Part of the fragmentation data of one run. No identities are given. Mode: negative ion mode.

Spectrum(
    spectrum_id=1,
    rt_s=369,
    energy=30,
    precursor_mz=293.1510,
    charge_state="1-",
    peak_mz=[73.0390,107.0484,130.0856,131.0123,141.1028,187.1093,215.9513,231.8029,232.1347,249.1601,293.1504],
    intensity=[2,16,37,7,16,18,2,2,5,5,100]
)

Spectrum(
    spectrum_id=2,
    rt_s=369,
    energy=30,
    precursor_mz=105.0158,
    peak_mz=[72.0555,80.7791,92.1482,93.2530,93.3709,98.7598],
    intensity=[100,58,44,65,48,57]
)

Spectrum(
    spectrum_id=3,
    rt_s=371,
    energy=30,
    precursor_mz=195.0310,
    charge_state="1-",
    peak_mz=[61.0087,88.0075,89.0033,96.9683,116.9994,130.9908,154.9915,160.8421,184.2220,190.9991,193.0154,195.0302],
    intensity=[15,7,39,7,14,69,8,100,5,11,14,8]
)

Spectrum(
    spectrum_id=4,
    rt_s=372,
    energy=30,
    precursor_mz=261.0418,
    peak_mz=[129.0200,130.0153,131.0124,217.0329,218.0311,219.0269,243.0310,244.0258,261.0399],
    intensity=[25,100,63,19,27,4,10,9,10]
)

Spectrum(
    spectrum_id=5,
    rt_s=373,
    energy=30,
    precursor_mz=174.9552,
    peak_mz=[100.0078,101.0034,118.9648,146.9608,174.9552],
    intensity=[6,11,10,100,10]
)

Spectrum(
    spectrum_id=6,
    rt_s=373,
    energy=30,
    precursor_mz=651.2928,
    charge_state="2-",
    peak_mz=[96.0074,128.0344,146.0443,209.0936,226.1187,297.1564,337.1510,355.1630,453.1597,453.2883,483.2563,510.3080,528.3209,572.3466],
    intensity=[31,100,25,19,42,29,18,26,16,9,12,17,23,15]
)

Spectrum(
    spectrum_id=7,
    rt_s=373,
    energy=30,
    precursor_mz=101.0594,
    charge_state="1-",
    peak_mz=[53.6486,66.2215,90.4080],
    intensity=[90,100,100]
)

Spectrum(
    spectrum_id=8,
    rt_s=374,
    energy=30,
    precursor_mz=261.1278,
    peak_mz=[129.0198,130.0154,131.0124,217.0328,218.0311,243.0307,244.0298,261.1277],
    intensity=[22,100,70,18,29,10,9,78]
)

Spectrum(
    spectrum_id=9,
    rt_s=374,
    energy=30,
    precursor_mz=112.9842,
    peak_mz=[68.9942,112.9837],
    intensity=[100,5]
)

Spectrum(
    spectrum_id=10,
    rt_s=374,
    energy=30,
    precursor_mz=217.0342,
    peak_mz=[68.9948,72.9325,78.9607,86.0090,87.0052,97.0644,116.0710,130.0167,131.0123,152.9959,189.0166,199.0596,200.0194,217.0329],
    intensity=[2,2,2,10,7,2,2,2,4,2,2,3,3,100]
)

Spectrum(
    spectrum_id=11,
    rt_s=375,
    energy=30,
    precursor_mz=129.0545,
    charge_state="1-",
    peak_mz=[56.0199,59.9836,126.0140,129.0546],
    intensity=[33,33,38,100]
)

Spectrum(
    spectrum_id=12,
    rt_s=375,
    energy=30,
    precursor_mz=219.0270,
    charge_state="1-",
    peak_mz=[86.0085,87.0051,89.0034,103.8678,112.9837,130.0167,131.0123,170.9857,173.0270,174.0243,190.0189,201.0159,205.9603,219.0269],
    intensity=[2,8,1,1,4,2,1,1,2,4,2,3,1,100]
)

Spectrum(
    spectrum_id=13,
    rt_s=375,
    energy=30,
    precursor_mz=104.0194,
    peak_mz=[57.0329,89.6029,92.1105,96.3724],
    intensity=[94,92,100,96]
)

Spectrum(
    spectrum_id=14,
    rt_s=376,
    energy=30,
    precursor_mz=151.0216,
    peak_mz=[92.9267,104.0196,105.0158,130.9910],
    intensity=[9,13,100,17]
)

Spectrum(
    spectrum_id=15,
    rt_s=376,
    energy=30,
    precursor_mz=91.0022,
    peak_mz=[72.5049],
    intensity=[100]
)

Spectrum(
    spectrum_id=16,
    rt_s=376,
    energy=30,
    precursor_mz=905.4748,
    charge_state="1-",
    peak_mz=[127.0494,198.0878,202.1207,292.1674,386.2429,453.2883,497.2776,498.2691,515.2862,612.3004,905.4697],
    intensity=[6,24,5,10,4,7,100,11,11,13,20]
)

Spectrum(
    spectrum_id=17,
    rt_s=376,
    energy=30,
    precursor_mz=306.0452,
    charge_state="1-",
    peak_mz=[122.0154,129.0532,130.0153,131.0123,143.0446,174.0242,175.0195,185.1123,218.0341,244.0293,262.0386,287.0396,288.0339,289.0334],
    intensity=[9,11,17,19,14,94,100,10,10,23,24,19,70,22]
)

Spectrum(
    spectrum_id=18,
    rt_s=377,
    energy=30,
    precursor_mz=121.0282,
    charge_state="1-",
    peak_mz=[52.0757,53.0051,73.0769,86.9113,121.0280],
    intensity=[5,4,5,5,100]
)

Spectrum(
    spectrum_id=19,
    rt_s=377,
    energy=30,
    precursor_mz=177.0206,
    peak_mz=[78.9574,92.9946,100.0078,101.0036,113.0008,115.0190,131.0137,141.8673,146.0259,158.9245,175.0035],
    intensity=[100,15,10,92,11,4,8,7,6,31,17]
)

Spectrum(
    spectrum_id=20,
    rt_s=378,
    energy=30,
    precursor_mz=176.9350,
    peak_mz=[78.9574,92.9946,100.0075,101.0036,113.0008,131.0123,141.8673,146.0259,158.9247,175.0040,176.9346],
    intensity=[100,15,15,90,10,7,9,10,38,13,59]
)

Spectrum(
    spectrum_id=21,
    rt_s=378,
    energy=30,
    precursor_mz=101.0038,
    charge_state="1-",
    peak_mz=[52.0929,55.3866,72.1700,101.0033],
    intensity=[21,19,28,100]
)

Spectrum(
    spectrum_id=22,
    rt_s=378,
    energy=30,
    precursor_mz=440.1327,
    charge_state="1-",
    peak_mz=[128.0345,175.0479,176.0561,221.0921,293.0786,311.0915,312.0932,334.1407,353.1349,378.1367,396.1414,397.1382,422.1218,440.1347],
    intensity=[15,8,4,5,18,100,10,5,12,17,64,6,14,78]
)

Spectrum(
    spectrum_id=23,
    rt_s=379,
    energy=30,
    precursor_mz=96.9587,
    peak_mz=[78.9574,79.9556,96.9584],
    intensity=[62,4,100]
)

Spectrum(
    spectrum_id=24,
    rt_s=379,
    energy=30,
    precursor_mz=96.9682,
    peak_mz=[78.9574,79.9556],
    intensity=[100,6]
)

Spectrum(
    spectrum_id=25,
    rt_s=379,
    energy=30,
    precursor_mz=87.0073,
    peak_mz=[56.4467,63.0928,63.8351,72.9302,87.0075],
    intensity=[32,33,38,40,100]
)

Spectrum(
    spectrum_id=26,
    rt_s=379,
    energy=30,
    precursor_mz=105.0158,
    peak_mz=[72.0573,78.3895,87.8074,96.1360,105.0179],
    intensity=[96,83,78,84,100]
)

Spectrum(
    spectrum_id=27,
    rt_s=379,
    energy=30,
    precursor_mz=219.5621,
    peak_mz=[87.0053,112.9837,131.0123,132.0424,147.0556,155.0391,173.0248,174.0243,175.0482,176.0561,198.0704,198.9824,201.0159,207.0382],
    intensity=[27,15,15,12,12,100,10,21,79,18,25,11,8,38]
)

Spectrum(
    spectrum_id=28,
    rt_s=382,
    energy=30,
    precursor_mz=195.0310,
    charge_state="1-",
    peak_mz=[61.0087,88.0075,89.0034,112.9678,116.9994,130.9910,147.0083,148.9823,154.9915,160.8402,174.9974,190.9991,193.0154,195.0302],
    intensity=[17,6,46,6,24,100,8,11,7,96,9,16,18,11]
)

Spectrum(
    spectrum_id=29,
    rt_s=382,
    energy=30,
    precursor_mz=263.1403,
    peak_mz=[115.0858,130.0154,131.0124,147.0438,164.0710,219.0269,219.1505,245.0223,263.1405],
    intensity=[63,9,100,16,12,24,8,9,58]
)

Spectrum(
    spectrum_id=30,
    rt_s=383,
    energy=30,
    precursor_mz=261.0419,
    peak_mz=[129.0198,130.0166,131.0123,217.0357,218.0307,243.0307,244.0286,261.0433],
    intensity=[27,100,69,17,25,8,8,9]
)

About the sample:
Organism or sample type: Homo sapiens
Mass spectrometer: Agilent 6545 QTOF
This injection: material: breast cancer cells; extract: 80% methanol; strain: MDA-MB-231; genotype: control (empty vector); chromatography: Reversed phase; Agilent InfityLab Poroshell 120 SB-C18 (100 x 2.1mm, 2.7um)
Project: Transcriptional regulation of amino acid metabolism by KDM2B
